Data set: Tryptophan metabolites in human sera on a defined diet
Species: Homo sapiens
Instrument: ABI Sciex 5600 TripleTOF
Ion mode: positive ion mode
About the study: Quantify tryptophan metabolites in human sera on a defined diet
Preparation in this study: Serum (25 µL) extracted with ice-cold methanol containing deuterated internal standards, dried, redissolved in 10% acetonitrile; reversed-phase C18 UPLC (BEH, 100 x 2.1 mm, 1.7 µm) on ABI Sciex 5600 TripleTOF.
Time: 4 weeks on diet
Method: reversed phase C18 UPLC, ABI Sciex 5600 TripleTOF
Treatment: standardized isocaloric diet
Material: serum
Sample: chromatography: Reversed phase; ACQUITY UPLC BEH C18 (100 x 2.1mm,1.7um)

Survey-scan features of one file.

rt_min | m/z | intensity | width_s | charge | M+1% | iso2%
13.72 | 197.175 | 4.8e2 | 11 | - | - | -
13.72 | 368.360 | 4.5e2 | 9 | - | - | -
13.72 | 179.162 | 4.5e2 | 30 | - | - | -
13.72 | 424.335 | 3.5e2 | 14 | - | - | -
13.72 | 181.178 | 3.3e2 | 11 | - | - | -
13.72 | 384.374 | 3.2e2 | 41 | - | - | -
13.72 | 340.364 | 3.0e2 | 9 | - | - | -
13.72 | 243.238 | 1.9e2 | 21 | - | - | -
13.72 | 386.361 | 1.7e2 | 18 | - | - | -
13.76 | 227.190 | 9.7e2 | 9 | - | - | -
13.76 | 257.204 | 8.9e2 | 11 | - | - | -
13.76 | 193.179 | 8.5e2 | 11 | - | - | -
13.76 | 209.177 | 8.5e2 | 11 | - | - | -
13.76 | 198.206 | 6.9e2 | 11 | - | - | -
13.76 | 208.193 | 5.1e2 | 11 | - | - | -
13.76 | 175.166 | 5.1e2 | 11 | - | - | -
13.76 | 173.151 | 4.6e2 | 14 | - | - | -
13.76 | 191.163 | 4.4e2 | 11 | - | - | -
13.76 | 163.165 | 3.9e2 | 11 | - | - | -
13.76 | 425.862 | 3.3e2 | 11 | - | - | -
13.76 | 165.180 | 2.8e2 | 16 | - | - | -
13.76 | 283.302 | 2.3e2 | 18 | - | - | -
13.76 | 382.491 | 1.9e2 | 18 | - | - | -
13.76 | 349.278 | 1.8e2 | 25 | - | - | -
13.80 | 460.343 | 7.7e2 | 9 | - | - | -
13.84 | 415.372 | 8.6e2 | 14 | - | - | -
13.84 | 414.839 | 5.9e2 | 14 | - | - | -
13.84 | 416.375 | 4.0e2 | 12 | - | - | -
13.84 | 398.361 | 2.9e2 | 11 | - | - | -
13.84 | 169.139 | 1.9e2 | 18 | - | - | -
13.88 | 278.243 | 1.2e3 | 18 | - | - | -
13.88 | 255.261 | 8.8e2 | 9 | - | - | -
13.88 | 237.248 | 7.4e2 | 14 | - | - | -
13.88 | 484.447 | 6.7e2 | 9 | - | - | -
13.88 | 491.413 | 5.5e2 | 11 | - | - | -
13.88 | 170.135 | 5.4e2 | 18 | - | - | -
13.88 | 384.309 | 5.2e2 | 12 | - | - | -
13.88 | 343.173 | 5.2e2 | 34 | - | - | -
13.88 | 343.268 | 4.9e2 | 7 | - | - | -
13.88 | 392.823 | 4.1e2 | 12 | - | - | -
13.88 | 373.314 | 3.5e2 | 23 | - | - | -
13.88 | 265.248 | 3.1e2 | 28 | - | - | -
13.88 | 265.211 | 2.9e2 | 9 | - | - | -
13.88 | 388.300 | 2.8e2 | 11 | - | - | -
13.88 | 482.380 | 2.8e2 | 18 | - | - | -
13.88 | 359.363 | 2.5e2 | 25 | - | - | -
13.88 | 307.265 | 2.4e2 | 21 | - | - | -
13.88 | 435.361 | 2.2e2 | 16 | - | - | -
13.88 | 237.208 | 2.0e2 | 18 | - | - | -
13.88 | 436.334 | 1.9e2 | 18 | - | - | -
13.88 | 125.107 | 1.8e2 | 23 | - | - | -
13.88 | 289.248 | 1.5e2 | 30 | - | - | -
13.88 | 351.222 | 1.4e2 | 21 | - | - | -
13.88 | 163.128 | 1.2e2 | 18 | - | - | -
13.92 | 437.428 | 1.2e3 | 14 | - | - | -
13.92 | 393.342 | 8.7e2 | 51 | - | - | -
13.92 | 298.346 | 8.1e2 | 18 | 1 | 25 | -
13.92 | 471.353 | 7.3e2 | 11 | - | - | -
13.92 | 381.272 | 6.7e2 | 11 | - | - | -
13.92 | 436.398 | 4.2e2 | 14 | - | - | -
13.92 | 486.029 | 3.7e2 | 14 | 3 | 93 | -
13.92 | 371.210 | 3.7e2 | 32 | - | - | -
13.92 | 371.361 | 3.5e2 | 62 | - | - | -
13.92 | 310.274 | 3.5e2 | 16 | - | - | -
13.92 | 411.384 | 3.5e2 | 25 | - | - | -
13.92 | 431.313 | 2.8e2 | 14 | - | - | -
13.92 | 351.348 | 2.3e2 | 21 | - | - | -
13.92 | 273.199 | 2.2e2 | 28 | - | - | -
13.92 | 381.352 | 1.9e2 | 23 | - | - | -
13.92 | 283.258 | 1.7e2 | 18 | - | - | -
13.92 | 355.153 | 1.7e2 | 28 | - | - | -
13.95 | 498.920 | 9.7e2 | 9 | - | - | -
13.95 | 240.127 | 6.6e2 | 16 | - | - | -
13.95 | 313.310 | 6.1e2 | 9 | - | - | -
13.95 | 357.272 | 4.7e2 | 14 | - | - | -
13.95 | 423.398 | 4.7e2 | 14 | - | - | -
13.95 | 471.380 | 3.7e2 | 25 | - | - | -
13.95 | 463.289 | 3.5e2 | 11 | - | - | -
13.95 | 189.169 | 2.5e2 | 30 | - | - | -
13.99 | 294.242 | 1.2e3 | 11 | - | - | -
13.99 | 342.344 | 1.1e3 | 14 | - | - | -
13.99 | 277.212 | 1.0e3 | 14 | - | - | -
13.99 | 322.277 | 1.0e3 | 9 | - | - | -
13.99 | 341.357 | 8.8e2 | 11 | - | - | -
13.99 | 334.256 | 8.7e2 | 14 | - | - | -
13.99 | 479.885 | 8.3e2 | 11 | - | - | -
13.99 | 364.327 | 7.4e2 | 14 | - | - | -
13.99 | 307.300 | 7.4e2 | 16 | - | - | -
13.99 | 379.256 | 6.7e2 | 9 | - | - | -
13.99 | 476.904 | 5.5e2 | 11 | 2 | 94 | -
13.99 | 335.260 | 4.8e2 | 25 | - | - | -
13.99 | 429.382 | 4.1e2 | 18 | - | - | -
13.99 | 441.994 | 3.9e2 | 11 | - | - | -
13.99 | 397.320 | 2.4e2 | 18 | - | - | -
13.99 | 485.447 | 1.4e2 | 16 | - | - | -
13.99 | 130.062 | 1.2e2 | 21 | - | - | -
14.03 | 327.294 | 9.4e2 | 7 | - | - | -
14.03 | 357.321 | 7.7e2 | 11 | - | - | -
14.03 | 415.205 | 7.4e2 | 9 | - | - | -
14.03 | 463.400 | 6.3e2 | 14 | - | - | -
14.03 | 489.418 | 6.2e2 | 7 | - | - | -
14.03 | 467.431 | 5.7e2 | 7 | - | - | -
14.03 | 449.422 | 4.9e2 | 11 | - | - | -
14.03 | 371.235 | 4.8e2 | 9 | - | - | -
14.03 | 306.316 | 4.1e2 | 21 | - | - | -
14.03 | 312.363 | 4.1e2 | 21 | - | - | -
14.03 | 423.327 | 3.7e2 | 14 | - | - | -
14.03 | 420.371 | 3.5e2 | 34 | - | - | -
14.03 | 328.288 | 3.3e2 | 11 | - | - | -
14.03 | 349.229 | 3.1e2 | 28 | - | - | -
14.03 | 411.390 | 3.0e2 | 23 | - | - | -
14.03 | 359.338 | 2.6e2 | 14 | - | - | -
14.03 | 389.315 | 2.5e2 | 23 | - | - | -
14.03 | 310.348 | 2.2e2 | 18 | - | - | -
14.03 | 379.324 | 2.1e2 | 16 | - | - | -
14.03 | 262.179 | 2.0e2 | 25 | - | - | -
14.03 | 403.289 | 1.9e2 | 16 | - | - | -
14.03 | 417.350 | 1.7e2 | 9 | - | - | -
14.03 | 394.348 | 1.4e2 | 28 | - | - | -
14.07 | 293.243 | 9.0e2 | 25 | - | - | -
14.07 | 226.242 | 8.9e2 | 11 | - | - | -
14.07 | 424.357 | 5.8e2 | 9 | - | - | -
14.07 | 253.246 | 5.6e2 | 25 | - | - | -
14.07 | 454.889 | 5.4e2 | 11 | - | - | -
14.07 | 432.871 | 3.8e2 | 9 | - | - | -
14.07 | 203.187 | 3.4e2 | 41 | - | - | -
14.07 | 368.348 | 2.0e2 | 18 | - | - | -
14.07 | 145.136 | 2.0e2 | 64 | - | - | -
14.07 | 336.168 | 1.8e2 | 16 | - | - | -
14.07 | 115.122 | 1.5e2 | 21 | - | - | -
14.11 | 322.311 | 5.9e2 | 21 | - | - | -
14.11 | 465.346 | 4.3e2 | 14 | - | - | -
14.11 | 380.301 | 2.2e2 | 28 | - | - | -
14.11 | 247.220 | 2.2e2 | 30 | - | - | -
14.15 | 276.666 | 8.7e2 | 9 | - | - | -
14.18 | 277.212 | 9.2e2 | 9 | - | - | -
14.18 | 459.306 | 6.1e2 | 21 | - | - | -
14.18 | 490.703 | 5.1e2 | 12 | 3 | 76 | -
14.18 | 411.356 | 2.8e2 | 21 | - | - | -
14.22 | 421.847 | 1.1e3 | 12 | 2 | 49 | -
14.22 | 269.241 | 9.9e2 | 12 | - | - | -
14.22 | 451.445 | 6.4e2 | 12 | 1 | 42 | -
14.22 | 476.025 | 5.9e2 | 16 | - | - | -
14.22 | 451.326 | 4.2e2 | 14 | - | - | -
14.22 | 488.393 | 3.9e2 | 23 | - | - | -
14.22 | 413.835 | 3.8e2 | 12 | - | - | -
14.22 | 400.332 | 2.4e2 | 18 | - | - | -
14.22 | 476.691 | 2.4e2 | 12 | - | - | -
14.22 | 242.238 | 2.0e2 | 16 | - | - | -
14.26 | 312.291 | 7.9e2 | 9 | - | - | -
14.26 | 396.379 | 4.9e2 | 7 | - | - | -
14.26 | 429.389 | 3.7e2 | 18 | - | - | -
14.26 | 341.350 | 3.0e2 | 18 | - | - | -
14.26 | 227.225 | 3.0e2 | 16 | - | - | -
14.26 | 362.309 | 2.8e2 | 16 | - | - | -
14.26 | 358.308 | 2.5e2 | 12 | - | - | -
14.26 | 254.244 | 2.4e2 | 9 | - | - | -
14.26 | 369.395 | 2.0e2 | 28 | - | - | -
14.30 | 461.346 | 1.2e3 | 12 | - | - | -
14.30 | 473.431 | 1.1e3 | 12 | - | - | -
14.30 | 334.291 | 9.7e2 | 12 | - | - | -
14.30 | 423.388 | 8.0e2 | 14 | - | - | -
14.30 | 446.668 | 4.1e2 | 14 | 3 | 67 | -
14.30 | 481.338 | 3.0e2 | 21 | - | - | -
14.30 | 301.180 | 1.9e2 | 16 | - | - | -
14.30 | 84.003 | 1.5e2 | 18 | - | - | -
14.30 | 307.260 | 1.5e2 | 16 | - | - | -
14.34 | 477.379 | 6.5e2 | 18 | - | - | -
14.34 | 484.388 | 5.0e2 | 28 | - | - | -
14.34 | 485.382 | 4.2e2 | 28 | - | - | -
14.34 | 305.276 | 3.8e2 | 14 | - | - | -
14.34 | 317.248 | 3.4e2 | 32 | - | - | -
14.34 | 380.797 | 2.3e2 | 11 | - | - | -
14.34 | 373.350 | 1.8e2 | 18 | - | - | -
14.38 | 395.288 | 9.1e2 | 7 | - | - | -
14.38 | 338.271 | 7.9e2 | 30 | - | - | -
14.38 | 483.913 | 6.6e2 | 14 | - | - | -
14.38 | 200.186 | 6.4e2 | 18 | 1 | 21 | -
14.38 | 292.261 | 3.1e2 | 21 | - | - | -
14.38 | 304.263 | 2.3e2 | 23 | - | - | -
14.41 | 487.403 | 6.5e2 | 28 | - | - | -
14.41 | 453.381 | 5.4e2 | 16 | 2 | 52 | -
14.41 | 291.264 | 3.5e2 | 18 | - | - | -
14.41 | 310.309 | 3.2e2 | 9 | - | - | -
14.41 | 269.278 | 2.2e2 | 23 | - | - | -
14.45 | 283.433 | 1.2e3 | 11 | - | - | -
14.45 | 343.375 | 9.6e2 | 18 | 1 | 32 | -
14.45 | 353.221 | 7.8e2 | 11 | - | - | -
14.45 | 472.889 | 7.4e2 | 14 | 2 | 94 | -
14.45 | 415.205 | 7.2e2 | 14 | - | - | -
14.45 | 371.235 | 6.9e2 | 11 | - | - | -
14.45 | 464.877 | 6.3e2 | 11 | - | - | -
14.45 | 249.212 | 5.1e2 | 18 | - | - | -
14.45 | 255.240 | 4.8e2 | 9 | - | - | -
14.45 | 273.253 | 3.9e2 | 11 | - | - | -
14.45 | 462.397 | 2.6e2 | 16 | - | - | -
14.45 | 273.201 | 2.5e2 | 37 | - | - | -
14.45 | 461.897 | 2.4e2 | 14 | - | - | -
14.49 | 279.192 | 1.2e3 | 18 | 1 | 21 | 58
14.49 | 469.384 | 1.1e3 | 9 | - | - | -
14.49 | 223.194 | 9.2e2 | 12 | - | - | -
14.49 | 306.314 | 8.7e2 | 16 | - | - | -
14.49 | 491.366 | 7.2e2 | 18 | - | - | -
14.49 | 470.396 | 3.4e2 | 16 | - | - | -
14.49 | 426.300 | 3.3e2 | 21 | - | - | -
14.49 | 455.376 | 2.6e2 | 21 | - | - | -
14.49 | 339.303 | 2.5e2 | 34 | - | - | -
14.53 | 291.302 | 8.3e2 | 12 | 1 | 23 | -
14.53 | 172.151 | 7.8e2 | 14 | - | - | -
14.53 | 495.367 | 5.6e2 | 14 | - | - | -
14.53 | 450.872 | 4.9e2 | 18 | - | - | -
14.53 | 155.121 | 3.8e2 | 14 | - | - | -
14.53 | 206.111 | 2.6e2 | 11 | - | - | -
14.53 | 273.288 | 2.3e2 | 16 | - | - | -
14.57 | 440.316 | 9.3e2 | 16 | - | - | -
14.57 | 194.136 | 7.6e2 | 11 | - | - | -
14.57 | 207.196 | 5.2e2 | 9 | - | - | -
14.57 | 451.364 | 3.6e2 | 14 | - | - | -
14.57 | 427.299 | 2.6e2 | 28 | - | - | -
14.57 | 377.311 | 1.9e2 | 21 | - | - | -
14.57 | 369.396 | 1.8e2 | 34 | - | - | -
14.57 | 411.298 | 1.8e2 | 28 | - | - | -
14.57 | 355.152 | 1.5e2 | 14 | - | - | -
14.57 | 251.155 | 1.3e2 | 46 | - | - | -
14.61 | 441.353 | 1.2e3 | 18 | - | - | -
14.61 | 368.471 | 1.2e3 | 7 | - | - | -
14.61 | 431.334 | 1.1e3 | 18 | - | - | -
14.61 | 473.352 | 9.7e2 | 28 | - | - | -
14.61 | 255.260 | 9.0e2 | 18 | - | - | -
14.61 | 369.241 | 8.9e2 | 14 | - | - | -
14.61 | 419.367 | 8.5e2 | 16 | - | - | -
14.61 | 442.359 | 8.4e2 | 16 | 2 | 34 | -
14.61 | 356.233 | 8.0e2 | 14 | 1 | 26 | -
14.61 | 317.284 | 7.9e2 | 12 | - | - | -
14.61 | 305.192 | 5.8e2 | 28 | - | - | -
14.61 | 357.320 | 5.5e2 | 9 | - | - | -
14.61 | 371.146 | 5.5e2 | 16 | - | - | -
14.61 | 399.357 | 4.8e2 | 14 | - | - | -
14.61 | 305.282 | 4.5e2 | 18 | - | - | -
14.61 | 295.228 | 4.3e2 | 11 | - | - | -
14.61 | 309.244 | 3.9e2 | 16 | - | - | -
14.61 | 338.383 | 3.3e2 | 55 | - | - | -
14.61 | 235.231 | 3.0e2 | 30 | - | - | -
14.61 | 361.316 | 2.7e2 | 16 | - | - | -
14.61 | 113.143 | 2.7e2 | 32 | - | - | -
14.61 | 341.242 | 2.5e2 | 16 | - | - | -
14.61 | 405.315 | 2.3e2 | 28 | - | - | -
14.61 | 363.297 | 2.3e2 | 21 | - | - | -
14.61 | 421.347 | 2.2e2 | 16 | - | - | -
14.61 | 384.372 | 2.2e2 | 30 | - | - | -
14.61 | 363.226 | 1.9e2 | 18 | - | - | -
14.61 | 199.191 | 1.8e2 | 25 | - | - | -
14.64 | 279.264 | 1.1e3 | 14 | - | - | -
14.64 | 236.227 | 9.6e2 | 11 | - | - | -
14.64 | 489.420 | 9.1e2 | 21 | 1 | 36 | -
14.64 | 389.317 | 7.9e2 | 21 | - | - | -
14.64 | 471.438 | 7.6e2 | 9 | - | - | -
14.64 | 319.263 | 6.4e2 | 16 | - | - | -
14.64 | 313.204 | 5.4e2 | 16 | - | - | -
14.64 | 459.346 | 5.2e2 | 18 | - | - | -
14.64 | 460.384 | 5.1e2 | 16 | - | - | -
14.64 | 240.262 | 4.4e2 | 18 | - | - | -
14.64 | 408.334 | 4.3e2 | 21 | - | - | -
14.64 | 491.428 | 4.1e2 | 11 | - | - | -
14.64 | 433.385 | 3.9e2 | 23 | - | - | -
14.64 | 301.249 | 3.2e2 | 21 | - | - | -
14.64 | 488.383 | 3.1e2 | 14 | - | - | -
14.64 | 421.381 | 3.1e2 | 25 | - | - | -
14.64 | 437.394 | 3.1e2 | 21 | - | - | -
14.64 | 217.215 | 2.9e2 | 18 | - | - | -
14.64 | 417.348 | 2.8e2 | 23 | - | - | -
14.64 | 429.314 | 2.5e2 | 18 | - | - | -
14.64 | 311.185 | 2.3e2 | 25 | - | - | -
14.64 | 373.316 | 2.2e2 | 16 | - | - | -
14.64 | 229.169 | 2.0e2 | 25 | - | - | -
14.64 | 142.136 | 1.9e2 | 14 | - | - | -
14.64 | 188.074 | 1.6e2 | 18 | - | - | -
14.64 | 270.311 | 1.5e2 | 83 | - | - | -
14.64 | 111.127 | 1.4e2 | 18 | - | - | -
14.64 | 323.188 | 1.3e2 | 21 | - | - | -
14.68 | 95.093 | 9.5e2 | 11 | - | - | -
14.68 | 270.274 | 9.3e2 | 7 | - | - | -
14.68 | 211.192 | 9.2e2 | 9 | - | - | -
14.68 | 104.115 | 8.8e2 | 16 | - | - | -
14.68 | 191.163 | 8.8e2 | 11 | - | - | -
14.68 | 173.150 | 8.3e2 | 11 | - | - | -
14.68 | 268.259 | 7.9e2 | 11 | - | - | -
14.68 | 80.055 | 5.0e2 | 46 | - | - | -
14.68 | 163.164 | 3.3e2 | 51 | - | - | -
14.68 | 409.348 | 2.9e2 | 14 | - | - | -
14.68 | 275.194 | 2.3e2 | 28 | - | - | -
14.68 | 84.003 | 1.6e2 | 32 | - | - | -
14.68 | 136.075 | 1.3e2 | 18 | - | - | -
14.68 | 90.514 | 1.1e2 | 18 | - | - | -
14.72 | 213.173 | 8.4e2 | 11 | - | - | -
14.72 | 339.220 | 1.7e2 | 14 | - | - | -
14.72 | 371.269 | 1.7e2 | 14 | - | - | -
14.76 | 310.312 | 1.1e3 | 18 | - | - | -
14.76 | 359.338 | 1.0e3 | 14 | - | - | -
14.76 | 447.368 | 7.3e2 | 21 | - | - | -
14.76 | 170.171 | 6.3e2 | 14 | - | - | -
14.76 | 250.240 | 5.8e2 | 18 | - | - | -
14.76 | 239.227 | 4.5e2 | 9 | - | - | -
14.76 | 153.142 | 4.2e2 | 9 | - | - | -
14.76 | 255.226 | 4.2e2 | 30 | - | - | -
14.76 | 348.295 | 3.9e2 | 14 | - | - | -
14.76 | 177.182 | 2.7e2 | 9 | - | - | -
14.76 | 335.296 | 2.3e2 | 16 | - | - | -
14.76 | 451.341 | 1.9e2 | 11 | - | - | -
14.76 | 209.140 | 1.6e2 | 21 | - | - | -
14.76 | 433.352 | 1.4e2 | 30 | - | - | -
14.76 | 415.362 | 1.3e2 | 18 | - | - | -
14.80 | 219.198 | 1.1e3 | 16 | - | - | -
14.80 | 463.399 | 6.2e2 | 12 | - | - | -
14.80 | 311.216 | 6.0e2 | 14 | - | - | -
14.80 | 343.173 | 4.5e2 | 14 | - | - | -
14.80 | 493.401 | 3.9e2 | 21 | - | - | -
14.80 | 449.417 | 3.9e2 | 57 | - | - | -
14.80 | 187.168 | 3.4e2 | 18 | - | - | -
14.80 | 367.341 | 2.9e2 | 16 | - | - | -
14.80 | 418.361 | 1.9e2 | 16 | - | - | -
14.80 | 389.355 | 1.9e2 | 14 | - | - | -
14.80 | 295.186 | 1.6e2 | 32 | - | - | -
14.80 | 309.240 | 1.6e2 | 30 | - | - | -
14.80 | 335.262 | 1.5e2 | 21 | - | - | -
14.80 | 234.118 | 1.4e2 | 25 | - | - | -
14.84 | 385.355 | 7.3e2 | 12 | 1 | 33 | -
14.84 | 225.211 | 6.2e2 | 7 | - | - | -
14.84 | 297.277 | 3.5e2 | 9 | - | - | -
14.84 | 482.407 | 2.6e2 | 14 | - | - | -
14.84 | 365.182 | 1.6e2 | 39 | - | - | -
14.84 | 115.974 | 1.4e2 | 37 | - | - | -
14.87 | 211.191 | 8.2e2 | 7 | - | - | -
14.87 | 149.110 | 7.1e2 | 9 | - | - | -
14.87 | 178.139 | 6.3e2 | 23 | - | - | -
14.87 | 121.112 | 5.6e2 | 21 | - | - | -
14.87 | 444.390 | 3.7e2 | 12 | - | - | -
14.87 | 323.295 | 3.7e2 | 39 | - | - | -
14.87 | 151.126 | 3.4e2 | 18 | - | - | -
14.87 | 339.308 | 2.9e2 | 16 | - | - | -
14.87 | 388.300 | 1.3e2 | 18 | - | - | -
14.91 | 407.291 | 1.0e3 | 9 | - | - | -
14.91 | 301.252 | 5.8e2 | 18 | - | - | -
14.91 | 133.114 | 5.6e2 | 9 | - | - | -
14.91 | 451.222 | 5.0e2 | 12 | - | - | -
14.91 | 137.145 | 4.7e2 | 25 | - | - | -
14.91 | 97.073 | 3.9e2 | 21 | - | - | -
14.91 | 81.024 | 3.1e2 | 16 | - | - | -
14.91 | 398.351 | 2.6e2 | 21 | - | - | -
14.91 | 493.901 | 1.8e2 | 21 | - | - | -
14.95 | 283.259 | 7.4e2 | 9 | - | - | -
14.95 | 257.205 | 2.6e2 | 16 | - | - | -
14.95 | 327.290 | 2.2e2 | 11 | - | - | -
14.99 | 123.128 | 1.0e3 | 9 | - | - | -
14.99 | 147.131 | 9.1e2 | 7 | - | - | -
14.99 | 296.293 | 8.8e2 | 9 | - | - | -
14.99 | 217.186 | 8.8e2 | 14 | - | - | -
14.99 | 114.101 | 8.4e2 | 9 | - | - | -
14.99 | 375.296 | 6.9e2 | 9 | - | - | -
14.99 | 150.104 | 6.4e2 | 9 | - | - | -
14.99 | 85.071 | 6.0e2 | 23 | - | - | -
14.99 | 97.109 | 5.7e2 | 9 | - | - | -
14.99 | 128.119 | 4.1e2 | 18 | - | - | -
14.99 | 105.079 | 3.1e2 | 12 | - | - | -
14.99 | 123.092 | 2.1e2 | 12 | - | - | -
15.03 | 351.176 | 8.2e2 | 11 | - | - | -
15.03 | 410.256 | 4.2e2 | 37 | - | - | -
15.03 | 377.375 | 3.7e2 | 28 | - | - | -
15.03 | 423.401 | 3.5e2 | 14 | - | - | -
15.03 | 431.403 | 2.2e2 | 37 | - | - | -
15.03 | 403.403 | 2.1e2 | 30 | - | - | -
15.03 | 327.270 | 2.0e2 | 23 | - | - | -
15.07 | 452.366 | 7.8e2 | 14 | - | - | -
15.07 | 482.877 | 4.8e2 | 25 | - | - | -
15.07 | 479.321 | 3.6e2 | 9 | - | - | -
15.07 | 480.398 | 3.0e2 | 16 | - | - | -
15.07 | 471.883 | 1.6e2 | 21 | - | - | -
15.07 | 61.043 | 1.2e2 | 25 | - | - | -
15.10 | 156.153 | 8.3e2 | 11 | - | - | -
15.10 | 341.346 | 6.6e2 | 11 | - | - | -
15.10 | 139.124 | 6.3e2 | 11 | - | - | -
15.10 | 491.360 | 6.2e2 | 21 | - | - | -
15.10 | 261.251 | 5.6e2 | 16 | 1 | 23 | -
15.10 | 195.122 | 4.6e2 | 9 | - | - | -
15.10 | 489.419 | 4.6e2 | 16 | - | - | -
15.10 | 300.265 | 4.4e2 | 14 | - | - | -
15.10 | 362.311 | 3.0e2 | 14 | - | - | -
15.10 | 405.386 | 2.4e2 | 11 | - | - | -
15.10 | 359.358 | 2.3e2 | 25 | - | - | -
15.10 | 444.386 | 2.1e2 | 11 | - | - | -
15.10 | 255.261 | 2.1e2 | 11 | - | - | -
15.10 | 417.384 | 1.8e2 | 21 | - | - | -
15.10 | 280.193 | 1.7e2 | 11 | - | - | -
15.10 | 481.297 | 1.7e2 | 23 | - | - | -
15.10 | 302.280 | 1.7e2 | 9 | - | - | -
15.10 | 221.176 | 1.6e2 | 16 | - | - | -
15.14 | 496.440 | 1.1e3 | 9 | - | - | -
15.14 | 451.361 | 5.8e2 | 16 | - | - | -
15.14 | 384.360 | 5.1e2 | 11 | - | - | -
15.14 | 429.383 | 3.0e2 | 28 | - | - | -
